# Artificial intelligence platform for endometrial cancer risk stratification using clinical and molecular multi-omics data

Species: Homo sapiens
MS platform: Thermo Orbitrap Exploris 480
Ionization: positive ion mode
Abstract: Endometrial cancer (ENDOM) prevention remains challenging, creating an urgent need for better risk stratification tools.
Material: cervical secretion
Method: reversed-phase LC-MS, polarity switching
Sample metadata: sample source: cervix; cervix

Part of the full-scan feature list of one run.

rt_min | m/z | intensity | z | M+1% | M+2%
6.77 | 304.282 | 1.8e7 | - | - | -
6.78 | 376.259 | 3.3e8 | 1 | 22 | 4
6.78 | 477.380 | 5.2e7 | 1 | 33 | 5
6.78 | 393.286 | 4.3e7 | 1 | 24 | -
6.78 | 398.241 | 2.7e7 | 1 | 19 | -
6.78 | 463.364 | 1.7e7 | 1 | 28 | -
6.78 | 296.259 | 1.6e7 | 1 | 20 | -
6.78 | 417.278 | 1.2e7 | 1 | 21 | -
6.78 | 477.346 | 1.0e7 | 1 | 27 | -
6.78 | 434.312 | 8.7e6 | 1 | 34 | -
6.78 | 279.232 | 5.6e6 | - | - | -
6.79 | 336.251 | 2.0e7 | 1 | 25 | -
6.80 | 290.269 | 9.7e6 | - | - | -
6.80 | 354.261 | 6.7e6 | - | - | -
6.80 | 254.248 | 5.6e6 | - | - | -
6.82 | 316.285 | 1.0e7 | 1 | 22 | -
6.82 | 280.264 | 8.2e6 | - | - | -
6.82 | 338.267 | 6.6e6 | 1 | 24 | -
6.84 | 88.112 | 2.4e7 | - | - | -
6.85 | 232.133 | 5.4e8 | 1 | 16 | 1
6.85 | 254.115 | 2.8e7 | 1 | 13 | -
6.85 | 188.071 | 1.2e7 | 1 | 14 | -
6.85 | 203.094 | 8.3e6 | - | - | -
6.89 | 256.300 | 3.8e7 | 1 | 18 | -
6.89 | 181.101 | 6.0e6 | - | - | -
6.90 | 102.128 | 9.9e7 | - | - | -
6.90 | 302.305 | 5.9e7 | 1 | 20 | -
6.91 | 74.060 | 1.4e7 | - | - | -
6.96 | 280.264 | 7.4e6 | 1 | 20 | -
6.97 | 102.128 | 9.9e7 | - | - | -
6.97 | 88.112 | 2.4e7 | - | - | -
6.97 | 74.060 | 1.5e7 | - | - | -
6.98 | 258.279 | 1.1e7 | 1 | 19 | -
6.99 | 297.133 | 9.3e6 | - | - | -
6.99 | 318.315 | 8.7e6 | 1 | 23 | -
7.02 | 334.235 | 7.8e6 | 1 | 20 | -
7.03 | 316.321 | 2.1e7 | 1 | 20 | -
7.06 | 453.188 | 1.6e7 | 1 | 25 | -
7.07 | 489.225 | 1.1e7 | 1 | 33 | -
7.07 | 484.269 | 9.5e6 | 1 | 34 | -
7.07 | 209.117 | 6.4e6 | - | - | -
7.09 | 102.128 | 1.0e8 | - | - | -
7.09 | 88.112 | 2.6e7 | - | - | -
7.09 | 119.085 | 1.3e7 | 1 | 15 | -
7.09 | 268.264 | 7.9e6 | 1 | 26 | -
7.10 | 380.331 | 1.2e7 | 1 | 27 | -
7.10 | 432.238 | 1.2e7 | 1 | 27 | -
7.12 | 415.211 | 1.6e8 | 1 | 28 | 5
7.12 | 437.193 | 1.0e8 | 1 | 26 | 5
7.12 | 473.264 | 3.3e7 | 1 | 29 | 7
7.12 | 453.167 | 1.6e7 | 1 | 29 | 9
7.12 | 135.080 | 8.2e6 | - | - | -
7.12 | 544.405 | 5.8e6 | 1 | 30 | -
7.13 | 358.201 | 1.5e7 | 1 | 19 | -
7.14 | 500.379 | 6.8e6 | 1 | 31 | -
7.16 | 304.287 | 9.3e6 | 1 | 10 | -
7.16 | 304.283 | 8.9e6 | 1 | 11 | -
7.17 | 102.128 | 1.1e8 | - | - | -
7.17 | 316.321 | 1.3e7 | - | - | -
7.17 | 456.353 | 7.1e6 | 1 | 24 | -
7.18 | 88.112 | 2.7e7 | - | - | -
7.20 | 102.128 | 1.1e8 | - | - | -
7.20 | 74.060 | 1.7e7 | - | - | -
7.22 | 334.235 | 7.1e6 | - | - | -
7.23 | 437.193 | 3.7e7 | 1 | 28 | -
7.25 | 332.331 | 3.8e7 | 1 | 24 | 3
7.25 | 453.188 | 1.1e7 | 1 | 28 | -
7.27 | 102.091 | 9.7e6 | - | - | -
7.29 | 414.300 | 6.3e6 | 1 | 32 | -
7.30 | 88.112 | 2.7e7 | - | - | -
7.32 | 102.128 | 1.2e8 | - | - | -
7.32 | 118.123 | 7.0e7 | - | - | -
7.33 | 116.107 | 2.7e7 | - | - | -
7.35 | 282.279 | 4.9e7 | 1 | 19 | 2
7.35 | 300.290 | 1.2e7 | 1 | 22 | -
7.37 | 336.251 | 2.9e7 | 1 | 18 | -
7.37 | 338.267 | 2.7e7 | 1 | 21 | -
7.37 | 298.274 | 1.1e7 | - | - | -
7.38 | 296.259 | 1.5e7 | 1 | 18 | -
7.38 | 279.232 | 5.7e6 | - | - | -
7.39 | 118.123 | 7.2e7 | - | - | -
7.39 | 74.060 | 1.8e7 | - | - | -
7.43 | 330.336 | 1.7e7 | 1 | 22 | -
7.47 | 338.267 | 3.8e7 | 1 | 20 | 2
7.47 | 298.274 | 1.8e7 | 1 | 22 | -
7.48 | 118.123 | 7.3e7 | - | - | -
7.49 | 102.128 | 1.2e8 | - | - | -
7.50 | 296.259 | 1.5e7 | 1 | 20 | -
7.50 | 314.269 | 5.8e6 | 1 | 19 | -
7.54 | 294.243 | 1.6e7 | 1 | 23 | -
7.54 | 316.225 | 1.2e7 | 1 | 23 | -
7.56 | 318.240 | 1.6e7 | 1 | 19 | -
7.56 | 278.248 | 1.3e7 | 1 | 19 | -
7.56 | 334.235 | 1.1e7 | 1 | 23 | -
7.58 | 102.091 | 1.1e7 | - | - | -
7.65 | 102.128 | 1.5e8 | - | - | -
7.65 | 118.123 | 8.8e7 | - | - | -
7.65 | 132.138 | 8.0e7 | - | - | -
7.65 | 88.112 | 3.6e7 | - | - | -
7.69 | 433.178 | 2.0e7 | 1 | 31 | 35
7.69 | 491.231 | 6.6e6 | 1 | 29 | 30
7.70 | 86.097 | 1.4e7 | - | - | -
7.70 | 316.225 | 1.3e7 | 1 | 19 | -
7.70 | 277.216 | 6.4e6 | - | - | -
7.72 | 280.264 | 1.7e8 | 1 | 20 | 2
7.72 | 320.256 | 1.3e8 | 1 | 20 | 2
7.72 | 263.237 | 4.6e7 | 1 | 20 | -
7.72 | 245.227 | 1.8e7 | 1 | 20 | -
7.75 | 102.128 | 1.5e8 | - | - | -
7.75 | 118.123 | 8.7e7 | 1 | 1 | -
7.75 | 74.060 | 2.1e7 | - | - | -
7.81 | 118.123 | 8.5e7 | - | - | -
7.87 | 88.112 | 3.6e7 | - | - | -
7.88 | 149.023 | 2.7e7 | 1 | 9 | -
7.88 | 301.141 | 8.6e6 | 1 | 21 | -
7.88 | 183.138 | 6.3e6 | - | - | -
7.89 | 245.227 | 2.9e7 | 1 | 18 | -
7.90 | 280.264 | 2.7e8 | 1 | 20 | 2
7.90 | 296.259 | 2.1e8 | 1 | 19 | 2
7.90 | 318.240 | 1.5e8 | 1 | 20 | -
7.90 | 320.256 | 1.1e8 | 1 | 21 | 2
7.90 | 263.237 | 6.9e7 | 1 | 20 | 2
7.90 | 279.232 | 6.0e7 | 1 | 21 | 2
7.90 | 251.237 | 1.6e7 | 1 | 20 | -
7.90 | 354.312 | 1.5e7 | 1 | 21 | -
7.90 | 261.222 | 1.1e7 | - | - | -
7.90 | 233.227 | 5.7e6 | - | - | -
7.91 | 200.201 | 8.3e7 | 1 | 14 | -
7.92 | 102.128 | 1.7e8 | - | - | -
7.92 | 118.123 | 9.7e7 | - | - | -
7.93 | 88.112 | 4.0e7 | - | - | -
7.93 | 74.060 | 2.4e7 | - | - | -
7.97 | 424.342 | 7.2e6 | 1 | 30 | -
8.00 | 296.259 | 9.0e7 | - | - | -
8.00 | 318.240 | 7.1e7 | 1 | 20 | -
8.00 | 261.222 | 1.1e7 | 1 | 19 | -
8.00 | 233.227 | 8.7e6 | 1 | 20 | -
8.02 | 118.123 | 9.1e7 | - | - | -
8.02 | 722.505 | 7.2e6 | 1 | 47 | -
8.03 | 86.097 | 1.6e7 | - | - | -
8.06 | 678.478 | 7.5e6 | 1 | 44 | -
8.08 | 494.324 | 7.0e6 | 1 | 33 | -
8.09 | 634.452 | 8.4e6 | 1 | 38 | -
8.11 | 102.128 | 1.8e8 | - | - | -
8.11 | 74.060 | 2.2e7 | - | - | -
8.12 | 590.426 | 8.2e6 | 1 | 35 | -
8.13 | 282.279 | 7.9e6 | 1 | 25 | -
8.16 | 526.293 | 7.6e6 | 1 | 36 | -
8.17 | 544.340 | 2.0e7 | 1 | 33 | 7
8.17 | 546.400 | 8.6e6 | 1 | 31 | -
8.19 | 320.256 | 7.5e7 | 1 | 19 | 2
8.19 | 298.274 | 7.3e7 | 1 | 21 | -
8.19 | 339.301 | 1.8e7 | 1 | 25 | 23
8.19 | 678.254 | 1.0e7 | 1 | 45 | -
8.19 | 281.248 | 6.3e6 | 1 | 20 | -
8.20 | 116.107 | 3.5e7 | - | - | -
8.21 | 88.112 | 4.4e7 | - | - | -
8.21 | 502.374 | 7.0e6 | 1 | 26 | -
8.21 | 776.573 | 6.6e6 | 1 | 36 | -
8.22 | 520.340 | 8.5e7 | 1 | 29 | 5
8.22 | 542.322 | 1.8e7 | 1 | 27 | -
8.22 | 337.274 | 6.6e6 | 1 | 25 | -
8.23 | 280.264 | 1.1e8 | 1 | 21 | 2
8.23 | 118.123 | 1.0e8 | - | - | -
8.23 | 263.237 | 3.2e7 | 1 | 20 | -
8.23 | 245.227 | 1.3e7 | 1 | 24 | -
8.23 | 156.138 | 6.9e6 | - | - | -
8.23 | 356.327 | 6.8e6 | 1 | 21 | -
8.24 | 502.293 | 1.9e7 | 1 | 26 | -
8.24 | 102.091 | 1.3e7 | - | - | -
8.24 | 732.547 | 8.9e6 | 1 | 37 | -
8.25 | 400.342 | 3.1e7 | 1 | 24 | -
8.25 | 530.288 | 1.4e7 | 1 | 28 | -
8.28 | 688.521 | 1.0e7 | 1 | 38 | -
8.30 | 478.293 | 2.1e7 | 1 | 25 | -
8.30 | 500.275 | 6.1e6 | 1 | 25 | -
8.31 | 644.494 | 1.3e7 | 1 | 35 | -
8.31 | 506.288 | 8.8e6 | 1 | 26 | -
8.34 | 102.128 | 1.9e8 | - | - | -
8.34 | 382.441 | 1.9e8 | 1 | 29 | 4
8.34 | 600.468 | 1.4e7 | 1 | 34 | 10
8.34 | 512.416 | 1.2e7 | 1 | 25 | -
8.35 | 426.358 | 1.5e7 | 1 | 28 | -
8.35 | 526.431 | 5.8e6 | - | - | -
8.38 | 546.355 | 5.6e6 | 1 | 38 | -
8.39 | 556.442 | 1.4e7 | 1 | 33 | 7
8.41 | 496.340 | 3.9e7 | 1 | 24 | 6
8.41 | 518.322 | 8.9e6 | 1 | 25 | -
8.43 | 102.128 | 1.9e8 | - | - | -
8.43 | 512.416 | 1.4e7 | 1 | 26 | -
8.47 | 468.389 | 1.2e7 | 1 | 23 | -
8.48 | 294.243 | 1.1e7 | 1 | 21 | -
8.48 | 277.217 | 5.7e6 | 1 | 22 | -
8.50 | 658.510 | 6.1e6 | 1 | 40 | -
8.51 | 518.322 | 3.1e7 | 1 | 28 | -
8.51 | 184.073 | 8.0e6 | - | - | -
8.52 | 496.340 | 3.3e8 | 1 | 27 | 5
8.52 | 228.232 | 5.1e7 | 1 | 15 | -
8.52 | 116.107 | 3.8e7 | - | - | -
8.52 | 991.672 | 1.4e7 | 1 | 56 | -
